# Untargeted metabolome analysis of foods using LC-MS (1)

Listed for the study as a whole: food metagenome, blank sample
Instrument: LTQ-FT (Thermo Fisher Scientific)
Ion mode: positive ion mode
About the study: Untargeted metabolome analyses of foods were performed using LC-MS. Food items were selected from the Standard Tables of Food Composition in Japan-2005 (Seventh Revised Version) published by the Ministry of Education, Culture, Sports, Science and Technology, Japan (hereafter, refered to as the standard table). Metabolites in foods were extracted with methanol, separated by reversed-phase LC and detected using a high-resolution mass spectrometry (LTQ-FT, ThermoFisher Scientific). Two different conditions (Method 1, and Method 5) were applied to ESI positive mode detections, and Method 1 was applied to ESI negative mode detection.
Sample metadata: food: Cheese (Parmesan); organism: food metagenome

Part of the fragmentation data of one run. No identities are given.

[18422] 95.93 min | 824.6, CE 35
pk 807.4 100
pk 808.5 48
pk 305.3 11
pk 349.1 5
pk 763.5 4
pk 612.5 4
pk 485.1 3
pk 764.2 3
pk 720.2 2
pk 719.4 2
pk 350.2 2
pk 781.5 2
pk 667.5 2

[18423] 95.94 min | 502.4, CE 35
pk 486.4 100
pk 485.3 22

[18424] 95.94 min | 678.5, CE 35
pk 661.3 100
pk 546.8 4
pk 367.2 4
pk 324.4 4
pk 480.6 3
pk 529.5 3
pk 380.3 3
pk 593.5 3
pk 468.1 2
pk 589.1 2
pk 352.8 2
pk 335.0 2

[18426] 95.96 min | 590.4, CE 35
pk 573.3 100
pk 447.3 9
pk 291.3 4
pk 529.5 3
pk 485.4 2
pk 378.9 2
pk 554.6 2
pk 299.3 2

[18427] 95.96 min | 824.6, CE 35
pk 807.3 100
pk 808.4 58
pk 764.8 11
pk 353.2 9
pk 780.8 9
pk 305.3 8
pk 348.9 7
pk 806.5 6
pk 529.0 6
pk 763.6 6
pk 261.3 5
pk 779.6 5
pk 640.4 5
pk 496.9 4
pk 696.6 4
pk 306.4 4
pk 667.3 4
pk 431.9 4
pk 309.3 4
pk 771.6 3
pk 688.0 3
pk 719.5 3

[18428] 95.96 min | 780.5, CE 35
pk 763.5 100
pk 762.8 33
pk 719.5 10
pk 623.2 10
pk 305.2 7
pk 675.0 7
pk 613.6 6
pk 672.3 5
pk 278.9 5
pk 435.2 4
pk 527.5 4
pk 308.9 4
pk 678.7 4
pk 604.6 4
pk 517.1 4
pk 635.5 3
pk 663.4 3
pk 708.6 3
pk 624.6 3
pk 745.5 2
pk 718.2 2
pk 726.2 2

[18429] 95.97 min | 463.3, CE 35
pk 337.3 100
pk 377.3 59
pk 199.2 17
pk 445.4 16
pk 338.2 11
pk 215.0 9
pk 317.1 6
pk 403.2 6
pk 375.4 5
pk 427.3 5
pk 429.2 4
pk 315.1 4
pk 463.2 4
pk 156.0 4
pk 186.0 4
pk 243.2 4
pk 405.4 3
pk 169.7 3
pk 353.4 3
pk 167.1 3
pk 360.5 3
pk 155.1 3

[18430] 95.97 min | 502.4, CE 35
pk 486.3 100
pk 485.3 29
pk 360.1 3

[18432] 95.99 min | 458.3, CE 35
pk 441.2 100
pk 315.3 4

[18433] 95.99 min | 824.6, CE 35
pk 807.3 100
pk 808.4 38
pk 305.1 12
pk 349.1 7
pk 353.1 4
pk 543.1 4
pk 265.0 4
pk 719.6 3
pk 343.3 3
pk 397.1 3
pk 764.5 3
pk 331.3 3
pk 279.1 2
pk 788.9 2
pk 763.5 2
pk 441.3 2
pk 309.0 2
pk 299.5 2
pk 667.5 2
pk 323.5 2

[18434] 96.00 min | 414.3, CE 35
pk 397.3 100
pk 396.5 31
pk 383.3 2
pk 358.0 2
pk 291.4 2

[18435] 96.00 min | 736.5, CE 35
pk 719.6 100
pk 718.9 82
pk 675.4 10
pk 235.1 7
pk 349.2 6
pk 579.5 6
pk 308.9 6
pk 305.3 4
pk 206.9 4
pk 353.3 4
pk 587.4 4
pk 648.7 4
pk 690.6 3
pk 700.3 3
pk 613.9 3
pk 612.6 3
pk 705.5 3
pk 261.3 3
pk 620.5 2
pk 631.2 2
pk 701.3 2

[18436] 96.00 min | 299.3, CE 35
pk 282.2 100

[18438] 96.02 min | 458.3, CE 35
pk 441.3 100
pk 315.1 2

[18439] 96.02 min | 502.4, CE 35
pk 485.4 100
pk 484.7 6
pk 359.2 4

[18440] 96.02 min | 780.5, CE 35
pk 763.4 100
pk 762.8 27
pk 579.6 9
pk 623.4 8
pk 731.8 7
pk 305.0 7
pk 719.2 7
pk 637.7 6
pk 296.6 5
pk 702.6 5
pk 349.1 5
pk 650.6 4
pk 236.9 3
pk 431.3 3
pk 309.1 3
pk 548.9 3
pk 587.8 3
pk 375.4 3
pk 631.4 2

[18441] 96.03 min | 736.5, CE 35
pk 719.4 100
pk 718.7 13
pk 675.5 11
pk 309.5 10
pk 579.3 7
pk 437.2 6
pk 587.9 6
pk 299.3 6
pk 375.4 5
pk 381.1 5
pk 535.2 4
pk 499.4 4
pk 538.6 4
pk 349.2 4
pk 701.4 4
pk 305.3 4
pk 527.4 4
pk 455.3 3
pk 377.5 3
pk 648.5 3
pk 678.5 3
pk 631.3 3

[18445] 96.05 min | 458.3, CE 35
pk 441.2 100
pk 315.4 2

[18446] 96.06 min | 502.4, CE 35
pk 485.2 100
pk 359.3 3

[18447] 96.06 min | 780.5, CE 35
pk 763.4 100
pk 762.4 13
pk 305.4 7
pk 397.2 7
pk 265.1 7
pk 485.1 6
pk 479.3 6
pk 719.5 6
pk 675.5 5
pk 631.3 5
pk 527.4 5
pk 745.6 4
pk 734.7 4
pk 349.3 4
pk 748.5 4
pk 418.7 3
pk 438.7 3
pk 702.8 3
pk 309.0 3
pk 737.3 3
pk 541.4 3
pk 524.9 3

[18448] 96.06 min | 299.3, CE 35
pk 282.3 100

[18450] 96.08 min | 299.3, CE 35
pk 283.2 100
pk 255.1 14
pk 265.2 4
pk 281.4 2
pk 211.5 2

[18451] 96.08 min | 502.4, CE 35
pk 485.4 100
pk 484.8 25
pk 359.2 5

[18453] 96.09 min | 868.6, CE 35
pk 851.3 100
pk 850.4 13
pk 711.2 12
pk 746.5 7
pk 432.3 7
pk 729.5 7
pk 525.5 7
pk 647.4 6
pk 309.3 6
pk 441.1 5
pk 439.3 5
pk 763.5 5
pk 353.4 5
pk 392.9 4
pk 656.9 3
pk 487.5 3
pk 261.4 3
pk 571.6 3
pk 650.0 3
pk 323.4 3
pk 528.9 2
pk 349.2 2

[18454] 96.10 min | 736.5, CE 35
pk 719.4 100
pk 718.6 17
pk 579.1 8
pk 305.3 5
pk 631.5 5
pk 261.2 5
pk 353.2 5
pk 675.1 5
pk 265.0 4
pk 397.2 4
pk 415.7 4
pk 311.1 4
pk 309.5 4
pk 613.2 3
pk 699.9 3
pk 441.2 3
pk 700.9 3
pk 648.9 3
pk 292.4 2
pk 587.4 2
pk 691.3 2
pk 356.4 2

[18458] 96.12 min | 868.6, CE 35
pk 851.5 100
pk 309.2 15
pk 569.2 14
pk 345.1 6
pk 824.8 6
pk 711.2 3
pk 505.5 3
pk 491.2 3
pk 561.1 3
pk 763.3 3
pk 701.2 3
pk 348.8 2
pk 245.9 2

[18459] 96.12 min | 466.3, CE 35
pk 448.3 100
pk 423.3 28
pk 449.4 7
pk 303.4 4
pk 173.0 4
pk 304.4 3
pk 431.4 3
pk 273.3 3
pk 265.0 3
pk 457.3 3
pk 399.2 2

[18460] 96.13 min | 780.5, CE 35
pk 764.4 100
pk 763.5 90
pk 762.9 30
pk 305.2 10
pk 745.2 10
pk 350.3 8
pk 720.9 8
pk 746.0 8
pk 343.7 7
pk 500.6 5
pk 717.6 5
pk 646.0 5
pk 441.1 5
pk 349.0 4
pk 265.2 4
pk 675.0 4
pk 702.5 4
pk 627.6 4
pk 331.3 3
pk 613.1 3
pk 334.2 3
pk 676.8 3

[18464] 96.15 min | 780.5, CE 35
pk 764.4 100
pk 763.2 54
pk 703.4 17
pk 351.0 13
pk 640.6 11
pk 510.4 10
pk 481.2 9
pk 588.5 8
pk 719.5 8
pk 309.5 8
pk 614.5 6
pk 283.0 6
pk 331.7 6
pk 732.8 5
pk 676.3 5
pk 624.6 5
pk 662.3 4
pk 573.2 4
pk 717.3 4
pk 240.2 4
pk 365.4 4
pk 566.2 4

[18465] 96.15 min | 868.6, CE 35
pk 851.4 100
pk 305.0 23
pk 711.0 14
pk 349.3 11
pk 486.4 11
pk 352.9 9
pk 722.9 9
pk 527.5 8
pk 427.6 8
pk 823.9 6
pk 707.2 6
pk 831.6 6
pk 681.8 4
pk 411.4 4
pk 529.3 4
pk 254.0 4
pk 836.7 3
pk 612.9 3
pk 702.0 3
pk 807.8 3
pk 306.8 3
pk 733.3 3

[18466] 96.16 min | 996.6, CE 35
pk 979.4 100
pk 875.3 27
pk 328.9 10
pk 611.3 8
pk 477.2 7
pk 831.2 6
pk 978.7 6
pk 771.4 4
pk 896.4 4
pk 356.4 3
pk 697.3 3
pk 961.0 3
pk 308.9 3
pk 311.3 3
pk 933.2 3
pk 742.9 3
pk 759.3 3
pk 674.6 2
pk 479.3 2
pk 529.1 2
pk 419.0 2

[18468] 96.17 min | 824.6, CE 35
pk 807.5 100
pk 806.8 25
pk 305.3 17
pk 805.6 8
pk 763.5 7
pk 719.2 6
pk 265.1 5
pk 685.5 4
pk 353.1 4
pk 309.4 4
pk 700.5 4
pk 411.0 4
pk 299.1 4
pk 689.1 3
pk 482.9 3
pk 349.2 3
pk 440.9 3
pk 701.2 3
pk 792.4 2
pk 706.3 2
pk 612.7 2

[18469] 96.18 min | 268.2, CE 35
pk 250.2 100
pk 175.4 38
pk 141.1 23
pk 232.8 21
pk 252.2 11

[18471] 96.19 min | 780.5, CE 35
pk 763.3 100
pk 764.4 60
pk 702.8 9
pk 349.0 5
pk 353.4 5
pk 719.3 4
pk 675.2 3
pk 305.4 3
pk 745.5 3
pk 279.2 3
pk 306.2 3
pk 323.2 2
pk 605.1 2
pk 711.1 2

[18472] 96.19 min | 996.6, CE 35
pk 979.4 100
pk 875.5 17
pk 934.4 10
pk 309.1 7
pk 417.3 5
pk 810.6 5
pk 831.3 5
pk 567.3 5
pk 891.6 5
pk 505.1 4
pk 329.0 4
pk 489.2 4
pk 461.3 4
pk 655.6 4
pk 370.3 3
pk 787.7 3
pk 882.9 3
pk 371.1 3
pk 329.7 3
pk 935.6 3
pk 611.4 3
pk 917.4 3

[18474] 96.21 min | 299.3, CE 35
pk 281.2 100
pk 299.0 6

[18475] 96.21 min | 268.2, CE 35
pk 251.6 100
pk 98.2 34
pk 153.0 27
pk 226.9 25
pk 221.8 22
pk 223.3 20

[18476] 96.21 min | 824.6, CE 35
pk 807.4 100
pk 305.0 11
pk 788.7 5
pk 805.8 5
pk 485.3 5
pk 631.2 4
pk 353.2 4
pk 808.0 4
pk 290.2 4
pk 437.2 4
pk 613.5 3
pk 349.2 3
pk 667.4 3
pk 682.5 3
pk 309.3 3
pk 719.5 3
pk 510.4 3
pk 542.3 2
pk 787.4 2
pk 824.8 2
pk 494.5 2

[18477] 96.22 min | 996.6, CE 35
pk 979.3 100
pk 875.4 46
pk 829.2 13
pk 787.4 12
pk 774.0 11
pk 935.6 9
pk 327.2 9
pk 653.5 8
pk 353.0 8
pk 313.1 8
pk 529.0 7
pk 304.8 6
pk 339.2 6
pk 309.4 6
pk 855.8 6
pk 611.5 5
pk 683.1 5
pk 750.2 5
pk 831.0 5
pk 477.4 4
pk 521.2 4
pk 369.2 4

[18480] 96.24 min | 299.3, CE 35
pk 281.2 100
pk 299.2 6

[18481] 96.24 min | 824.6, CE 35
pk 807.4 100
pk 806.6 17
pk 349.1 7
pk 305.2 6
pk 763.3 6
pk 667.3 6
pk 719.3 5
pk 397.5 4
pk 779.0 4
pk 527.3 4
pk 352.9 3
pk 579.1 3
pk 543.0 3
pk 659.5 3
pk 788.9 3
pk 695.4 3
pk 480.1 3
pk 763.9 3
pk 778.3 2
pk 367.0 2
pk 439.4 2

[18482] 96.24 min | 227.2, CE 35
pk 210.1 100
pk 192.1 18
pk 144.0 4
pk 172.1 4
pk 157.2 3

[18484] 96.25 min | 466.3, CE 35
pk 448.2 100
pk 423.1 34
pk 435.4 8
pk 443.5 6
pk 173.0 4
pk 421.3 3
pk 360.3 3
pk 275.6 3
pk 408.3 3
pk 438.3 3
pk 279.5 3
pk 449.4 3
pk 233.9 3
pk 194.1 2

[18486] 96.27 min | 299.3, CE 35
pk 281.2 100
pk 299.2 8

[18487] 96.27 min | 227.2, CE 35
pk 210.1 100
pk 192.1 23
pk 172.1 3
pk 158.0 3
pk 144.0 2
pk 143.1 2

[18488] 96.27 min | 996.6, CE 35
pk 980.4 100
pk 979.5 87
pk 875.6 70
pk 978.8 47
pk 876.3 29
pk 477.2 23
pk 891.1 20
pk 874.7 17
pk 478.3 16
pk 935.3 16
pk 900.7 14
pk 311.4 13
pk 610.6 13
pk 329.2 12
pk 765.7 12
pk 671.1 12
pk 521.1 12
pk 633.5 10
pk 415.3 10
pk 699.5 10
pk 611.3 9
pk 327.1 9

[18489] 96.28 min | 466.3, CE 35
pk 448.3 100
pk 423.2 31
pk 425.2 5
pk 367.1 5
pk 408.5 3
pk 420.5 2
pk 173.0 2
pk 266.5 2

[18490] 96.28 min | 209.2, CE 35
pk 191.1 100
pk 135.0 10
pk 149.1 6
pk 121.1 6
pk 109.1 5
pk 95.0 4

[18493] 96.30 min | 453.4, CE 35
pk 227.1 100
pk 209.0 11
pk 191.2 8
pk 364.1 6
pk 343.6 5
pk 436.6 4
pk 143.0 3
pk 441.2 3
pk 272.4 3
pk 435.3 3
pk 372.4 2

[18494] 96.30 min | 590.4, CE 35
pk 573.3 100
pk 447.1 6
pk 555.2 3
pk 291.3 3
pk 485.4 3
pk 335.2 2

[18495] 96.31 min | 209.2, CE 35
pk 191.2 100
pk 135.1 11
pk 149.2 6
pk 109.1 5
pk 121.0 4
pk 95.0 3
pk 110.9 2
pk 137.1 2
pk 125.0 2

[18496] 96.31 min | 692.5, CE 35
pk 675.3 100
pk 305.2 9
pk 479.5 7
pk 265.1 7
pk 535.5 7
pk 631.5 7
pk 544.2 6
pk 674.1 5
pk 587.5 5
pk 551.5 5
pk 604.7 5
pk 623.0 4
pk 649.9 4
pk 527.4 4
pk 309.0 4
pk 533.9 3
pk 657.2 3
pk 518.6 3
pk 353.5 3
pk 253.2 3
pk 321.5 3
pk 211.2 3

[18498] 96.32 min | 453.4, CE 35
pk 227.1 100
pk 209.2 13
pk 191.3 11
pk 435.2 8
pk 425.4 5
pk 436.0 5
pk 434.2 4
pk 274.1 2
pk 365.3 2
pk 153.2 2
pk 149.1 2

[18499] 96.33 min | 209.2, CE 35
pk 191.2 100
pk 135.1 10
pk 149.1 6
pk 108.9 5
pk 121.0 5
pk 95.0 4
pk 80.9 2
pk 123.1 2

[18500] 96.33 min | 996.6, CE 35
pk 979.3 100
pk 980.2 50
pk 876.3 49
pk 329.0 29
pk 875.3 28
pk 477.5 27
pk 611.2 15
pk 936.9 14
pk 627.2 13
pk 353.1 13
pk 891.2 13
pk 441.2 12
pk 771.2 12
pk 529.0 12
pk 330.3 10
pk 565.5 10
pk 397.2 10
pk 376.1 10
pk 727.5 9
pk 506.5 8
pk 615.4 7
pk 339.4 7

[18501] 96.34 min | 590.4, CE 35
pk 573.3 100
pk 447.3 9
pk 291.2 6
pk 467.3 3
pk 335.1 2

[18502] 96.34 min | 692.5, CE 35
pk 675.4 100
pk 674.8 28
pk 305.3 16
pk 437.4 11
pk 661.6 6
pk 290.0 6
pk 589.5 5
pk 479.6 5
pk 605.0 5
pk 573.4 4
pk 478.2 4
pk 353.4 4
pk 359.5 3
pk 431.4 3
pk 396.9 3
pk 309.3 2
pk 555.4 2
pk 349.0 2
pk 656.9 2

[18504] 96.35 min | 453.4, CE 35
pk 227.0 100
pk 209.2 15
pk 191.1 14
pk 436.4 6
pk 435.4 5
pk 215.2 4
pk 389.4 3
pk 412.0 2

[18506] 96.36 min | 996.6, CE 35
pk 980.3 100
pk 979.1 55
pk 875.4 41
pk 876.3 36
pk 523.3 24
pk 419.3 21
pk 375.2 19
pk 372.5 17
pk 446.4 15
pk 329.2 14
pk 953.5 10
pk 567.2 9
pk 698.3 9
pk 832.4 8
pk 430.9 8
pk 699.3 8
pk 463.2 8
pk 504.3 8
pk 572.9 8
pk 609.7 7
pk 771.2 7
pk 312.9 7

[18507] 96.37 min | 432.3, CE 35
pk 397.4 100
pk 415.1 58
pk 414.2 14
pk 366.3 11
pk 299.2 9
pk 396.2 6
pk 125.8 5
pk 327.3 5
pk 283.2 5
pk 383.1 5
pk 331.7 4
pk 265.3 4
pk 166.2 4
pk 191.1 4
pk 314.2 4
pk 403.4 4
pk 358.8 3
pk 354.1 3
pk 181.1 3
pk 246.4 3
pk 214.1 3
pk 169.0 2

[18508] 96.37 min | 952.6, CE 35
pk 935.3 100
pk 831.4 42
pk 329.1 18
pk 459.4 15
pk 740.5 14
pk 797.7 13
pk 485.5 11
pk 793.8 11
pk 438.3 10
pk 477.4 8
pk 567.5 7
pk 445.4 5
pk 661.4 5
pk 309.0 4
pk 427.0 4
pk 373.3 4
pk 417.0 3
pk 936.8 3

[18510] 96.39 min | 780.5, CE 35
pk 763.5 100
pk 762.8 31
pk 702.8 10
pk 623.1 8
pk 305.2 7
pk 736.4 6
pk 349.0 6
pk 719.5 4
pk 331.3 3
pk 343.2 3
pk 745.3 3
pk 720.4 2
pk 615.7 2
pk 279.2 2
pk 675.3 2

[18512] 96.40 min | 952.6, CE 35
pk 935.3 100
pk 831.4 74
pk 329.3 24
pk 936.0 15
pk 830.7 11
pk 839.9 8
pk 477.3 7
pk 353.1 6
pk 699.1 6
pk 607.5 6
pk 637.2 5
pk 433.2 5
pk 412.9 5
pk 787.2 5
pk 397.0 5
pk 593.3 4
pk 419.2 4
pk 681.5 4
pk 727.1 4
pk 441.3 3
pk 933.6 3
pk 567.2 3
